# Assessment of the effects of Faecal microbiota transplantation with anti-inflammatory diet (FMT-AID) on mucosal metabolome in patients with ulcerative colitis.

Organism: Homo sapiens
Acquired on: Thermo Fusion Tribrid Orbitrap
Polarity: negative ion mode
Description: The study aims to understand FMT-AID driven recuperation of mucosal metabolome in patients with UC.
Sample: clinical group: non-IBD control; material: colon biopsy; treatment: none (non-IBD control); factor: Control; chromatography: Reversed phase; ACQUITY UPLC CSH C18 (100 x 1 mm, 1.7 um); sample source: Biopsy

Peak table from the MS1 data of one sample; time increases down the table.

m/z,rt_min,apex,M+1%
261.009,1.21,3.9e4,-
448.816,1.21,2.9e4,-
426.899,1.21,2.9e4,-
296.979,1.24,2.4e5,-
546.064,1.24,1.6e5,-
178.940,1.24,1.5e5,-
443.813,1.24,1.3e5,-
294.999,1.24,7.8e4,-
306.940,1.24,6.7e4,-
560.080,1.24,6.4e4,-
394.956,1.24,6.4e4,-
199.799,1.24,6.1e4,-
134.897,1.24,4.8e4,-
434.865,1.24,4.6e4,-
294.872,1.24,4.0e4,-
392.007,1.24,3.5e4,-
198.918,1.27,2.9e5,-
697.986,1.27,2.5e5,-
114.024,1.27,2.1e5,-
208.983,1.27,2.0e5,-
292.964,1.27,1.8e5,-
194.987,1.27,1.5e5,-
341.005,1.27,1.3e5,-
542.011,1.27,1.3e5,-
261.027,1.27,1.2e5,-
307.048,1.27,1.1e5,-
195.805,1.27,1.0e5,-
194.938,1.27,1.0e5,-
201.017,1.27,9.6e4,-
489.043,1.27,9.5e4,-
275.890,1.27,9.2e4,-
137.874,1.27,9.0e4,-
429.021,1.27,9.0e4,-
171.947,1.27,7.8e4,-
286.844,1.27,7.8e4,-
390.942,1.27,7.5e4,-
629.130,1.27,7.2e4,-
283.835,1.27,6.6e4,-
371.016,1.27,6.5e4,-
194.901,1.27,6.0e4,-
154.975,1.27,5.9e4,-
251.914,1.27,5.5e4,-
532.842,1.27,5.5e4,-
421.067,1.27,5.1e4,-
384.821,1.27,4.9e4,-
387.847,1.27,4.9e4,-
193.991,1.27,4.6e4,-
396.888,1.27,4.6e4,-
327.060,1.27,4.4e4,-
520.056,1.27,3.7e4,-
498.105,1.27,3.6e4,-
250.039,1.27,3.5e4,-
446.949,1.27,3.4e4,-
428.848,1.27,3.3e4,-
526.825,1.27,3.2e4,-
566.108,1.30,2.3e5,-
208.962,1.30,2.1e5,-
132.900,1.30,1.7e5,-
160.941,1.30,1.4e5,-
197.895,1.30,1.4e5,-
621.991,1.30,1.2e5,-
146.983,1.30,1.1e5,-
305.033,1.30,1.1e5,-
536.097,1.30,8.6e4,-
358.948,1.30,8.6e4,-
190.952,1.30,7.5e4,-
160.030,1.30,7.4e4,-
272.090,1.30,6.8e4,-
289.038,1.30,6.5e4,-
96.967,1.30,6.4e4,-
338.067,1.30,5.9e4,-
336.888,1.30,5.8e4,-
186.866,1.30,5.4e4,-
664.084,1.30,5.2e4,-
610.141,1.30,4.9e4,-
363.975,1.30,4.2e4,-
288.840,1.30,3.6e4,-
268.871,1.30,3.3e4,-
215.886,1.33,2.1e5,-
426.036,1.33,2.0e5,-
89.021,1.33,1.5e5,-
524.013,1.33,1.3e5,-
476.075,1.33,9.1e4,-
89.021,1.33,6.4e4,-
406.003,1.33,5.9e4,-
607.134,1.33,5.9e4,-
613.162,1.33,5.8e4,-
307.075,1.33,5.6e4,-
110.976,1.33,4.3e4,-
330.871,1.33,4.0e4,-
148.980,1.33,3.9e4,-
821.763,1.33,3.6e4,-
217.883,1.33,3.6e4,-
386.927,1.33,3.0e4,-
153.871,1.33,2.9e4,-
316.854,1.33,2.8e4,-
157.863,1.36,2.1e5,-
319.812,1.36,1.7e5,-
197.800,1.36,1.4e5,-
328.059,1.36,1.2e5,-
195.804,1.36,1.0e5,-
172.845,1.36,8.6e4,-
252.906,1.36,8.2e4,-
199.795,1.36,6.3e4,-
298.911,1.36,5.4e4,-
197.796,1.36,4.4e4,-
459.032,1.36,4.3e4,-
208.953,1.36,3.6e4,-
225.829,1.36,3.5e4,-
195.800,1.36,3.3e4,-
399.011,1.36,3.1e4,-
839.064,1.36,3.0e4,-
145.062,1.36,2.9e4,-
221.835,1.39,2.5e5,-
175.840,1.39,2.1e5,-
199.809,1.39,1.5e5,-
362.976,1.39,1.3e5,-
378.982,1.39,1.2e5,-
188.866,1.39,9.3e4,-
170.848,1.39,8.5e4,-
224.843,1.39,6.5e4,-
224.840,1.39,6.3e4,-
238.049,1.39,4.7e4,-
348.972,1.39,4.5e4,-
226.840,1.39,3.9e4,-
530.069,1.39,3.1e4,-
328.922,1.39,2.7e4,-
195.817,1.42,2.9e5,-
173.843,1.42,2.1e5,-
164.839,1.42,1.9e5,-
199.810,1.42,1.7e5,-
223.832,1.42,1.5e5,-
427.052,1.42,1.1e5,-
286.981,1.42,1.0e5,-
359.049,1.42,8.8e4,-
211.806,1.42,7.5e4,-
377.059,1.42,7.3e4,-
250.973,1.42,5.7e4,-
178.834,1.42,5.5e4,-
274.888,1.42,4.7e4,-
397.041,1.42,4.5e4,-
301.043,1.42,4.2e4,-
167.025,1.42,3.8e4,-
288.950,1.42,3.7e4,-
470.069,1.42,3.6e4,-
208.867,1.42,3.2e4,-
318.979,1.42,3.2e4,-
170.902,1.42,3.1e4,-
126.980,1.42,2.6e4,-
248.979,1.42,2.4e4,-
190.863,1.42,2.4e4,-
421.862,1.42,2.2e4,-
335.050,1.44,2.1e5,-
266.947,1.44,1.4e5,-
116.951,1.44,1.3e5,-
316.708,1.44,9.4e4,-
346.126,1.44,8.2e4,-
177.837,1.44,7.5e4,-
337.020,1.44,7.2e4,-
202.998,1.44,6.7e4,-
168.018,1.44,6.1e4,-
318.705,1.44,5.4e4,-
136.918,1.44,5.3e4,-
118.948,1.44,5.0e4,-
206.870,1.44,4.9e4,-
314.711,1.44,4.8e4,-
230.944,1.44,4.8e4,-
518.139,1.44,4.7e4,-
245.811,1.44,4.2e4,-
195.001,1.44,4.0e4,-
514.085,1.44,3.6e4,-
336.026,1.44,3.6e4,-
262.765,1.44,3.5e4,-
150.890,1.44,3.2e4,-
268.917,1.44,3.2e4,-
313.045,1.44,2.9e4,-
190.862,1.44,2.6e4,-
148.959,1.44,2.5e4,-
195.806,1.47,2.8e5,-
156.925,1.47,2.6e5,-
195.819,1.47,1.6e5,-
131.035,1.47,1.5e5,-
316.982,1.47,1.4e5,-
224.980,1.47,1.1e5,-
222.842,1.47,1.1e5,-
200.933,1.47,7.9e4,-
294.030,1.47,6.6e4,-
249.055,1.47,6.6e4,-
286.971,1.47,4.9e4,-
218.035,1.47,4.9e4,-
226.950,1.47,4.4e4,-
432.092,1.47,4.4e4,-
420.009,1.47,4.3e4,-
166.013,1.47,4.3e4,-
168.043,1.47,4.1e4,-
367.067,1.47,4.0e4,-
382.032,1.47,3.7e4,-
217.030,1.47,3.3e4,-
360.006,1.47,3.0e4,-
279.005,1.47,2.9e4,-
425.082,1.47,2.8e4,-
450.036,1.47,2.7e4,-
165.006,1.47,2.7e4,-
328.938,1.47,2.6e4,-
399.975,1.47,2.3e4,-
195.816,1.50,2.9e5,-
135.034,1.50,2.2e5,-
199.811,1.50,1.4e5,-
358.009,1.50,7.7e4,-
180.900,1.50,7.6e4,-
146.962,1.50,7.3e4,-
271.827,1.50,4.4e4,-
235.850,1.50,3.4e4,-
360.882,1.50,3.1e4,-
428.039,1.50,2.8e4,-
184.038,1.50,2.6e4,-
172.871,1.50,2.0e4,-
233.008,1.53,2.2e5,-
243.028,1.53,1.9e5,-
92.025,1.53,1.9e5,-
135.035,1.53,1.3e5,-
247.024,1.53,1.1e5,-
168.944,1.53,9.9e4,-
217.014,1.53,9.4e4,-
295.873,1.53,8.7e4,-
158.847,1.53,8.6e4,-
138.933,1.53,7.9e4,-
272.001,1.53,6.7e4,-
172.005,1.53,6.5e4,-
197.820,1.53,4.7e4,-
135.025,1.53,4.5e4,-
352.968,1.53,4.3e4,-
254.117,1.53,3.6e4,-
135.036,1.53,3.3e4,-
262.905,1.53,3.2e4,-
210.911,1.53,3.2e4,-
140.930,1.53,3.1e4,-
140.918,1.53,2.5e4,-
350.923,1.53,1.8e4,-
234.957,1.56,2.6e5,-
217.083,1.56,1.3e5,-
181.037,1.56,1.1e5,-
608.152,1.56,1.0e5,30
297.870,1.56,9.0e4,-
151.026,1.56,8.1e4,-
96.922,1.56,7.8e4,-
161.842,1.56,7.2e4,-
144.870,1.56,7.2e4,-
168.832,1.56,7.1e4,-
197.797,1.56,6.6e4,-
108.902,1.56,6.0e4,-
124.991,1.56,5.4e4,-
195.800,1.56,4.9e4,-
159.845,1.56,4.4e4,-
273.824,1.56,4.3e4,-
110.899,1.56,3.9e4,-
203.103,1.56,3.6e4,-
336.061,1.56,3.4e4,-
348.926,1.56,3.3e4,-
170.941,1.56,3.2e4,-
318.997,1.56,2.7e4,-
130.889,1.56,2.4e4,-
195.827,1.56,2.1e4,-
458.050,1.56,1.9e4,-
288.923,1.59,1.7e5,-
286.926,1.59,1.6e5,-
146.867,1.59,7.0e4,-
250.949,1.59,6.6e4,-
408.069,1.59,6.2e4,-
192.990,1.59,6.1e4,-
197.818,1.59,5.9e4,-
243.099,1.59,5.3e4,-
312.949,1.59,5.3e4,-
300.040,1.59,5.0e4,-
252.946,1.59,4.7e4,-
352.115,1.59,3.2e4,-
236.888,1.59,2.7e4,-
347.158,1.59,2.5e4,-
410.066,1.59,2.4e4,-
254.981,1.59,2.3e4,-
156.030,1.59,2.1e4,-
228.967,1.59,2.0e4,-
201.042,1.59,1.9e4,-
195.806,1.62,3.0e5,-
166.837,1.62,1.1e5,-
290.920,1.62,5.4e4,-
195.823,1.62,4.6e4,-
152.884,1.62,4.4e4,-
138.921,1.62,3.1e4,-
180.859,1.62,2.0e4,-
199.800,1.65,1.9e5,-
166.835,1.65,1.6e5,-
154.898,1.65,1.3e5,-
156.896,1.65,7.6e4,-
211.874,1.65,4.6e4,-
261.073,1.65,4.4e4,-
150.887,1.65,4.0e4,-
201.796,1.65,3.9e4,-
258.183,1.65,2.3e4,-
210.955,1.65,1.8e4,-
475.926,1.65,1.7e4,-
404.015,1.68,1.3e5,-
232.000,1.68,8.1e4,-
310.103,1.68,6.1e4,-
215.104,1.68,5.3e4,-
386.097,1.68,4.1e4,-
217.120,1.68,2.7e4,-
258.994,1.68,2.7e4,-
317.716,1.68,2.4e4,-
233.997,1.68,2.2e4,-
315.885,1.68,2.1e4,-
243.756,1.71,2.9e5,-
413.651,1.71,2.1e5,-
185.022,1.71,2.0e5,-
411.654,1.71,1.8e5,-
415.648,1.71,1.4e5,-
613.141,1.71,1.0e5,24
174.887,1.71,8.6e4,-
133.051,1.71,8.4e4,-
443.679,1.71,8.3e4,-
197.816,1.71,7.2e4,-
195.820,1.71,6.5e4,-
417.645,1.71,5.2e4,-
212.887,1.71,5.0e4,-
273.967,1.71,5.0e4,-
197.824,1.71,3.6e4,-
197.793,1.71,3.5e4,-
114.020,1.71,3.5e4,-
214.884,1.71,3.3e4,-
466.015,1.71,3.3e4,-
176.884,1.71,3.3e4,-
347.054,1.71,2.7e4,-
506.898,1.71,2.7e4,-
187.109,1.71,2.5e4,-
281.115,1.71,2.5e4,-
195.797,1.71,2.5e4,-
294.000,1.71,2.4e4,-
211.049,1.71,2.0e4,-
239.761,1.74,2.5e5,-
439.685,1.74,1.5e5,-
441.682,1.74,1.3e5,-
78.919,1.74,1.1e5,-
409.657,1.74,7.8e4,-
245.753,1.74,7.4e4,-
256.997,1.74,6.4e4,-
297.734,1.74,5.5e4,-
437.688,1.74,4.7e4,-
198.636,1.74,4.5e4,-
406.012,1.74,4.1e4,-
295.737,1.74,3.8e4,-
299.731,1.74,3.1e4,-
260.768,1.74,3.0e4,-
473.930,1.74,2.4e4,-
508.895,1.74,2.3e4,-
254.854,1.74,1.8e4,-
164.012,1.77,3.1e5,-
166.009,1.77,9.8e4,-
128.032,1.77,6.5e4,-
445.982,1.77,5.6e4,-
298.963,1.77,2.6e4,-
128.881,1.77,2.0e4,-
161.850,1.80,1.8e5,-
163.847,1.80,1.6e5,-
177.845,1.80,1.4e5,-
179.842,1.80,1.3e5,-
203.844,1.80,1.3e5,-
105.019,1.80,6.3e4,-
211.831,1.80,6.3e4,-
279.767,1.80,5.8e4,-
170.871,1.80,5.5e4,-
277.770,1.80,5.5e4,-
165.844,1.80,5.3e4,-
206.840,1.80,4.4e4,-
475.099,1.80,3.9e4,-
216.854,1.80,3.7e4,-
243.791,1.80,3.7e4,-
197.900,1.80,2.7e4,-
159.879,1.80,2.5e4,-
213.873,1.80,2.4e4,-
279.909,1.80,2.1e4,-
323.903,1.80,1.9e4,-
388.066,1.80,1.8e4,-
215.886,1.83,2.5e5,-
225.846,1.83,2.5e5,-
125.873,1.83,2.3e5,-
220.856,1.83,2.0e5,-
185.875,1.83,1.9e5,-
122.894,1.83,1.6e5,-
80.917,1.83,1.2e5,-
128.038,1.83,1.2e5,-
159.860,1.83,9.4e4,-
187.873,1.83,7.9e4,-
164.927,1.83,7.6e4,-
189.871,1.83,6.3e4,-
241.794,1.83,6.0e4,-
219.857,1.83,4.9e4,-
124.891,1.83,4.8e4,-
231.864,1.83,4.6e4,-
184.879,1.83,4.3e4,-
172.868,1.83,4.0e4,-
